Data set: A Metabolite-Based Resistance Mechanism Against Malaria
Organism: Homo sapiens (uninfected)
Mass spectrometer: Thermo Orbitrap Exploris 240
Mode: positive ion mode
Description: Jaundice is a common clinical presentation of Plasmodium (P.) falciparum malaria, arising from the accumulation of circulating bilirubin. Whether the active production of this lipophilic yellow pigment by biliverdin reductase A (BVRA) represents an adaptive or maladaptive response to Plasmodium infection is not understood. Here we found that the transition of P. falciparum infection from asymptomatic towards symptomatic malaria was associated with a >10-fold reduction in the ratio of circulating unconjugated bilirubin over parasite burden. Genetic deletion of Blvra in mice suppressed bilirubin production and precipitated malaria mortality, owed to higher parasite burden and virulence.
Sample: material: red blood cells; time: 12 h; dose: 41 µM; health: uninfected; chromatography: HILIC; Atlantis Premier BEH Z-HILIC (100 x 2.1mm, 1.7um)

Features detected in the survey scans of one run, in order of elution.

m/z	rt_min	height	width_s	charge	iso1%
126.1023	0.02	2.4e5	1	-	-
81.0445	0.02	9.4e4	2	-	-
330.9150	0.04	1.3e5	3	-	-
289.8886	0.04	7.9e4	2	-	-
273.1381	0.17	1.4e5	43	-	-
393.3383	0.18	1.0e5	38	1	21
130.1587	0.20	2.8e5	52	-	-
259.1225	0.35	6.6e4	42	-	-
663.4520	0.72	5.7e5	5	1	52
707.4896	0.72	3.2e5	4	1	48
628.1934	0.72	3.1e5	5	1	44
721.5053	0.72	2.6e5	4	1	45
702.2121	0.72	1.9e5	5	1	57
776.2305	0.72	1.1e5	4	1	78
71.9402	0.72	8.1e4	4	-	-
736.5409	0.72	6.5e4	4	-	-
554.1748	0.74	4.2e5	5	1	43
615.4540	0.74	2.6e5	5	2	75
593.4406	0.74	2.3e5	6	2	59
659.4801	0.74	2.1e5	6	2	62
750.4054	0.74	1.8e5	7	1	45
403.2319	0.74	1.7e5	5	-	-
703.5062	0.74	1.6e5	6	2	70
623.4511	0.74	1.6e5	5	2	55
463.1295	0.74	1.5e5	4	-	-
448.2896	0.74	1.4e5	4	-	-
371.1004	0.74	1.3e5	4	-	-
480.1563	0.74	1.3e5	4	-	-
527.4013	0.74	9.3e4	4	-	-
711.5033	0.74	8.0e4	4	-	-
685.4342	0.74	7.3e4	4	-	-
667.4776	0.74	6.7e4	6	-	-
378.3570	0.75	4.2e5	6	-	-
438.3780	0.75	3.5e5	6	1	26
637.4668	0.75	3.1e5	5	2	51
556.4406	0.75	2.0e5	6	1	37
408.3674	0.75	1.9e5	6	-	-
571.4278	0.75	1.9e5	5	2	79
354.3359	0.75	1.9e5	5	1	30
600.4669	0.75	1.8e5	6	1	28
681.9946	0.75	1.7e5	6	-	-
482.4042	0.75	1.7e5	28	1	46
549.4147	0.75	1.6e5	6	2	66
377.3254	0.75	1.6e5	5	-	-
689.4907	0.75	1.5e5	6	2	41
725.5196	0.75	1.4e5	6	-	-
601.4385	0.75	1.3e5	6	2	87
502.3154	0.75	1.3e5	5	-	-
645.4646	0.75	1.2e5	6	2	82
747.5322	0.75	1.2e5	6	2	70
579.4252	0.75	1.1e5	6	2	63
557.4124	0.75	1.1e5	4	-	-
535.3993	0.75	1.1e5	6	2	38
532.3835	0.75	1.0e5	5	-	-
558.1505	0.75	9.6e4	4	-	-
540.4456	0.75	9.3e4	10	-	-
769.5451	0.75	9.3e4	6	-	-
368.3152	0.75	9.3e4	4	-	-
325.2004	0.75	9.2e4	4	-	-
614.4826	0.75	8.9e4	7	-	-
513.3862	0.75	8.9e4	4	-	-
505.3888	0.75	8.5e4	6	-	-
267.1715	0.75	8.4e4	9	-	-
484.3472	0.75	6.9e4	6	-	-
399.3937	0.75	6.8e4	6	-	-
282.2786	0.75	6.5e4	6	-	-
584.4720	0.75	6.3e4	11	-	-
485.3542	0.75	5.6e4	4	-	-
444.3312	0.75	5.6e4	3	-	-
732.5455	0.75	5.5e4	6	-	-
380.3363	0.77	5.6e5	6	1	22
441.2070	0.77	5.3e5	6	1	26
424.3625	0.77	3.6e5	6	1	22
499.2598	0.77	3.0e5	6	-	-
485.2442	0.77	2.7e5	6	1	33
291.2525	0.77	2.5e5	5	-	-
468.3884	0.77	2.2e5	6	-	-
512.4145	0.77	2.1e5	6	1	26
526.4303	0.77	2.1e5	6	1	24
319.2836	0.77	2.0e5	6	-	-
364.3414	0.77	2.0e5	6	1	27
644.4929	0.77	1.8e5	5	-	-
301.1540	0.77	1.7e5	4	-	-
452.3937	0.77	1.6e5	9	1	31
433.1989	0.77	1.4e5	5	-	-
422.3831	0.77	1.4e5	6	-	-
426.3054	0.77	1.4e5	6	-	-
280.2630	0.77	1.3e5	6	-	-
322.2945	0.77	1.2e5	6	-	-
496.4197	0.77	1.2e5	24	-	-
570.4563	0.77	1.2e5	13	1	46
576.4091	0.77	1.0e5	4	-	-
474.2841	0.77	9.9e4	6	-	-
363.3097	0.77	9.9e4	6	-	-
272.2579	0.77	9.7e4	6	-	-
688.5188	0.77	9.4e4	6	-	-
298.2735	0.77	9.2e4	9	-	-
366.3206	0.77	8.6e4	6	-	-
463.3416	0.77	8.3e4	6	-	-
326.3775	0.77	7.3e4	17	-	-
491.3730	0.77	7.1e4	5	-	-
324.2891	0.77	7.1e4	4	-	-
493.3520	0.77	7.1e4	6	-	-
658.5085	0.77	7.0e4	6	-	-
515.3658	0.77	6.6e4	6	-	-
482.3679	0.77	6.3e4	6	-	-
327.0077	0.77	6.1e4	4	-	-
422.3467	0.77	5.9e4	4	-	-
449.3261	0.77	5.8e4	6	-	-
338.3410	0.77	5.7e4	11	-	-
341.3155	0.77	5.0e4	6	-	-
119.0832	0.78	5.2e5	6	-	-
119.0852	0.78	4.7e5	5	-	-
308.2790	0.78	3.8e5	5	-	-
397.2002	0.78	3.6e5	6	1	27
479.1625	0.78	3.1e5	6	-	-
502.2788	0.78	2.9e5	6	1	40
135.0801	0.78	2.5e5	5	-	-
295.1171	0.78	2.5e5	6	-	-
500.3782	0.78	2.1e5	7	-	-
296.2578	0.78	2.0e5	6	-	-
854.4264	0.78	2.0e5	4	-	-
476.2435	0.78	1.9e5	5	-	-
544.3623	0.78	1.9e5	5	-	-
352.3052	0.78	1.5e5	5	-	-
108.0601	0.78	1.5e5	5	-	-
435.2117	0.78	1.5e5	6	-	-
352.2688	0.78	1.4e5	5	-	-
440.2105	0.78	1.2e5	6	-	-
115.0678	0.78	1.0e5	4	-	-
600.4248	0.78	9.8e4	4	-	-
438.3413	0.78	8.7e4	7	-	-
558.4187	0.78	6.9e4	7	-	-
108.0589	0.78	6.4e4	4	-	-
603.4175	0.78	6.1e4	4	-	-
364.3051	0.78	5.5e4	4	-	-
457.2373	0.80	5.0e5	6	-	-
442.3367	0.80	4.4e5	6	-	-
322.2582	0.80	4.4e5	6	-	-
446.2527	0.80	4.2e5	5	1	28
254.1019	0.80	4.1e5	6	-	-
387.1795	0.80	4.0e5	5	1	36
135.0778	0.80	2.9e5	5	-	-
368.2635	0.80	2.8e5	6	-	-
210.1119	0.80	2.7e5	8	-	-
514.3149	0.80	2.4e5	6	1	46
293.1953	0.80	2.1e5	6	-	-
178.0859	0.80	2.1e5	4	-	-
338.2531	0.80	2.1e5	6	-	-
208.0964	0.80	1.9e5	4	-	-
359.1595	0.80	1.6e5	7	-	-
271.1072	0.80	1.6e5	4	-	-
382.2792	0.80	1.5e5	6	-	-
310.2219	0.80	1.2e5	7	-	-
463.1889	0.80	1.2e5	4	-	-
299.1824	0.80	1.2e5	4	-	-
420.3313	0.80	1.1e5	8	-	-
340.2686	0.80	8.7e4	6	-	-
354.2478	0.80	8.3e4	6	-	-
315.1560	0.80	7.1e4	4	-	-
396.3309	0.80	6.7e4	7	-	-
366.2844	0.80	6.5e4	5	-	-
613.2641	0.80	6.4e4	5	-	-
452.3208	0.80	5.8e4	54	-	-
212.1489	0.80	5.5e4	7	-	-
356.2789	0.80	5.1e4	10	-	-
324.2374	0.81	3.9e5	5	-	-
625.1772	0.81	3.4e5	6	1	42
171.1488	0.81	3.3e5	75	-	-
255.1124	0.81	2.9e5	7	-	-
480.2122	0.81	2.2e5	6	-	-
392.2173	0.81	1.3e5	4	-	-
391.1857	0.81	8.9e4	6	-	-
547.2174	0.81	8.2e4	6	-	-
178.1222	0.81	6.9e4	5	-	-
198.1121	0.81	6.4e4	7	-	-
498.2642	0.81	6.2e4	6	-	-
408.3312	0.81	5.6e4	7	-	-
308.2061	0.81	5.0e4	6	-	-
99.0995	0.83	4.4e5	7	-	-
182.1536	0.83	3.4e5	4	-	-
665.2441	0.83	2.8e5	6	1	32
367.2682	0.83	2.4e5	5	-	-
369.1413	0.83	1.1e5	5	-	-
478.1960	0.83	1.0e5	7	-	-
415.2255	0.83	9.9e4	6	-	-
340.2323	0.83	9.0e4	7	-	-
389.1699	0.83	9.0e4	7	-	-
542.2487	0.83	8.8e4	6	-	-
466.1964	0.83	8.0e4	5	-	-
227.1274	0.83	7.6e4	6	-	-
421.1963	0.83	7.3e4	4	-	-
426.2689	0.83	7.3e4	4	-	-
375.1543	0.84	5.0e5	6	1	18
184.0964	0.84	4.1e5	4	-	-
214.1798	0.84	4.1e5	5	-	-
200.1641	0.84	4.0e5	6	-	-
194.0808	0.84	3.5e5	7	-	-
272.1124	0.84	3.1e5	5	-	-
152.0703	0.84	3.1e5	5	-	-
354.2843	0.84	2.5e5	4	-	-
331.2085	0.84	1.8e5	3	-	-
249.1693	0.84	1.8e5	4	-	-
242.1747	0.84	1.7e5	4	-	-
207.1588	0.84	1.6e5	6	-	-
479.2044	0.84	1.5e5	6	-	-
481.2166	0.84	1.3e5	7	-	-
268.2114	0.84	1.3e5	9	-	-
407.1803	0.84	1.2e5	7	-	-
508.2066	0.84	9.2e4	6	-	-
448.1858	0.84	8.9e4	6	-	-
287.1386	0.84	7.5e4	5	-	-
242.2838	0.84	7.3e4	5	-	-
198.1849	0.84	6.6e4	6	-	-
115.0751	0.84	6.5e4	7	-	-
274.1644	0.84	6.1e4	4	-	-
256.2994	0.84	5.9e4	26	-	-
318.1672	0.86	3.7e5	4	-	-
299.1385	0.86	2.3e5	9	1	26
296.2426	0.86	2.2e5	5	-	-
216.1954	0.86	2.0e5	7	-	-
540.2329	0.86	1.8e5	5	1	41
471.1751	0.86	1.3e5	4	-	-
624.1692	0.86	1.2e5	7	-	-
599.2490	0.86	1.1e5	6	1	46
422.2281	0.86	8.9e4	5	-	-
246.0968	0.86	8.7e4	7	-	-
657.2543	0.86	8.4e4	6	-	-
734.5676	0.86	5.3e4	6	-	-
647.2331	0.86	5.1e4	5	-	-
172.1329	0.87	5.4e5	6	-	-
242.1019	0.87	4.9e5	6	-	-
331.1646	0.87	4.9e5	4	1	16
230.1747	0.87	4.8e5	4	-	-
377.1700	0.87	3.9e5	5	-	-
295.2110	0.87	3.9e5	4	-	-
212.1641	0.87	3.7e5	6	-	-
316.1174	0.87	2.9e5	4	-	-
82.0649	0.87	2.6e5	9	-	-
452.3726	0.87	2.3e5	4	-	-
240.0863	0.87	2.2e5	7	-	-
409.1599	0.87	2.0e5	6	-	-
116.1067	0.87	1.5e5	9	-	-
454.3881	0.87	1.4e5	4	-	-
312.2376	0.87	1.4e5	6	-	-
186.1485	0.87	1.4e5	5	-	-
496.2069	0.87	1.3e5	5	-	-
524.2015	0.87	1.1e5	6	-	-
405.1649	0.87	1.1e5	7	-	-
408.2491	0.87	1.0e5	4	-	-
257.2219	0.87	9.6e4	3	-	-
325.2479	0.87	9.5e4	4	-	-
155.1064	0.87	7.1e4	11	-	-
356.2636	0.87	7.0e4	5	-	-
626.1659	0.87	6.2e4	6	-	-
79.0414	0.87	5.8e4	5	-	-
198.1485	0.89	4.6e5	5	-	-
216.1590	0.89	3.5e5	4	-	-
528.2330	0.89	3.0e5	5	-	-
355.1257	0.89	2.4e5	4	-	-
284.1700	0.89	2.4e5	6	-	-
349.1388	0.89	1.9e5	6	-	-
285.1230	0.89	1.9e5	4	-	-
228.1590	0.89	1.8e5	6	-	-
342.2116	0.89	1.6e5	5	-	-
421.1595	0.89	1.6e5	4	-	-
647.2695	0.89	1.4e5	5	-	-
445.2874	0.89	1.3e5	5	-	-
228.2681	0.89	1.2e5	7	-	-
296.2062	0.89	1.0e5	7	-	-
214.1435	0.89	8.7e4	6	-	-
450.3780	0.91	5.1e5	4	-	-
633.2542	0.91	3.9e5	5	-	-
312.2011	0.91	3.7e5	4	-	-
370.2945	0.91	3.6e5	5	-	-
214.2526	0.91	3.5e5	7	-	-
650.4379	0.91	2.9e5	4	-	-
244.1175	0.91	2.6e5	5	-	-
254.1594	0.91	2.6e5	4	-	-
379.2484	0.91	2.3e5	5	-	-
346.3310	0.91	2.2e5	3	-	-
494.4041	0.91	2.0e5	4	-	-
370.2429	0.91	1.7e5	7	-	-
512.2017	0.91	1.7e5	5	-	-
619.1622	0.91	1.6e5	7	-	-
154.0860	0.91	1.5e5	5	-	-
286.2736	0.91	1.3e5	4	-	-
511.3263	0.91	9.7e4	7	-	-
480.1755	0.91	7.8e4	4	-	-
652.4099	0.92	5.1e5	4	-	-
223.1537	0.92	4.9e5	4	-	-
347.1231	0.92	4.5e5	4	-	-
186.2213	0.92	4.5e5	3	-	-
182.1900	0.92	4.4e5	4	-	-
267.1798	0.92	4.2e5	6	-	-
228.2318	0.92	4.1e5	4	-	-
238.1646	0.92	4.1e5	3	-	-
440.3364	0.92	4.1e5	4	-	-
594.3758	0.92	4.1e5	3	1	39
326.2167	0.92	4.0e5	5	-	-
328.2325	0.92	3.8e5	4	-	-
243.2063	0.92	3.8e5	4	-	-
214.1070	0.92	3.4e5	4	-	-
287.0803	0.92	3.3e5	4	-	-
188.1278	0.92	3.2e5	4	-	-
317.1490	0.92	2.8e5	3	-	-
139.1227	0.92	2.6e5	5	-	-
258.1695	0.92	2.5e5	7	-	-
331.1282	0.92	2.5e5	10	-	-
171.1853	0.92	2.4e5	3	-	-
200.0915	0.92	2.2e5	3	-	-
122.0962	0.92	2.1e5	5	-	-
381.1649	0.92	2.0e5	4	-	-
379.1494	0.92	2.0e5	3	-	-
244.1539	0.92	1.9e5	7	-	-
232.1179	0.92	1.7e5	4	-	-
222.1485	0.92	1.6e5	7	-	-
183.1488	0.92	1.6e5	4	-	-
184.1329	0.92	1.6e5	5	-	-
498.1859	0.92	1.3e5	3	-	-
526.2155	0.92	1.1e5	7	-	-
622.4069	0.92	9.6e4	3	-	-
184.1692	0.92	9.6e4	6	-	-
703.5734	0.92	8.8e4	4	-	-
86.0598	0.92	7.8e4	12	-	-
215.1248	0.92	7.2e4	4	-	-
190.9790	0.94	4.9e5	3	-	-
186.9807	0.94	3.5e5	7	-	-
192.9759	0.94	3.4e5	3	-	-
261.1112	0.94	2.9e5	4	-	-
184.1441	0.94	2.6e5	4	-	-
202.1798	0.94	2.6e5	4	-	-
203.1082	0.94	2.1e5	3	-	-
149.9525	0.94	2.1e5	3	-	-
144.9566	0.94	1.8e5	7	-	-
202.1418	0.94	1.7e5	5	-	-
542.2052	0.94	1.2e5	3	-	-
181.9879	0.94	1.2e5	5	-	-
76.0391	0.95	4.8e5	70	-	-
151.0962	0.95	4.4e5	14	-	-
100.1119	0.95	3.5e5	7	-	-
102.1275	0.95	3.3e5	11	-	-
118.1224	0.95	1.2e5	4	-	-
225.1264	0.95	9.3e4	7	-	-
151.0350	0.95	9.0e4	5	-	-
223.9881	0.95	7.4e4	6	-	-
129.1020	0.95	6.9e4	8	-	-
104.1068	0.95	6.2e4	24	-	-
293.1490	0.95	5.8e4	6	-	-
196.1440	0.95	5.7e4	4	-	-
156.1129	0.95	5.0e4	8	-	-
97.0758	0.97	3.1e5	11	1	6
73.0759	0.98	6.6e4	12	-	-
118.0860	1.00	3.3e5	18	-	-
173.0781	1.00	3.1e5	12	1	6
168.1228	1.00	1.3e5	12	-	-
243.1826	1.00	1.0e5	9	2	28
189.0520	1.00	9.0e4	12	-	-
98.0711	1.00	7.5e4	6	-	-
221.1695	1.00	6.8e4	5	-	-
69.0446	1.00	6.5e4	21	-	-
268.1037	1.00	5.7e4	18	-	-
123.0551	1.01	3.6e5	7	-	-
90.0911	1.01	1.4e5	22	-	-
150.0547	1.03	4.6e5	12	1	11
284.1871	1.04	1.4e5	11	1	14
194.1172	1.09	2.5e5	4	-	-
196.1540	1.09	1.0e5	8	-	-
240.1610	1.09	6.1e4	8	-	-
100.0755	1.11	5.5e4	15	-	-
232.1540	1.12	3.0e5	8	1	9
175.0863	1.12	2.3e5	4	1	9
374.3007	1.14	6.6e4	18	-	-
130.1588	1.15	3.9e5	14	-	-
74.0972	1.17	6.8e4	5	-	-
388.3164	1.17	6.7e4	21	-	-
279.0929	1.20	5.1e4	35	-	-
113.1071	1.24	2.3e5	14	1	7
139.1227	1.24	1.3e5	14	1	10
460.2685	1.24	1.2e5	12	-	-
375.3211	1.26	2.7e5	17	1	23
115.1227	1.26	1.5e5	17	-	-
88.0755	1.28	3.0e5	6	1	6
75.0996	1.31	2.0e5	26	-	-
625.1776	1.34	5.7e4	13	1	34
322.2582	1.34	5.4e4	23	-	-
422.3834	1.34	5.1e4	18	-	-
228.2682	1.35	1.2e5	18	-	-
360.3618	1.35	1.0e5	91	-	-
256.2995	1.35	7.3e4	19	-	-
708.5101	1.37	3.9e5	21	1	52
408.3677	1.37	1.2e5	54	-	-
364.3415	1.37	9.9e4	28	-	-
343.3313	1.37	8.1e4	17	-	-
326.3776	1.37	5.9e4	32	-	-
281.2946	1.37	5.0e4	20	-	-
520.3317	1.38	9.7e4	13	-	-
310.2219	1.38	9.4e4	6	-	-
144.9819	1.40	2.5e5	12	-	-
476.3058	1.40	1.3e5	15	1	27
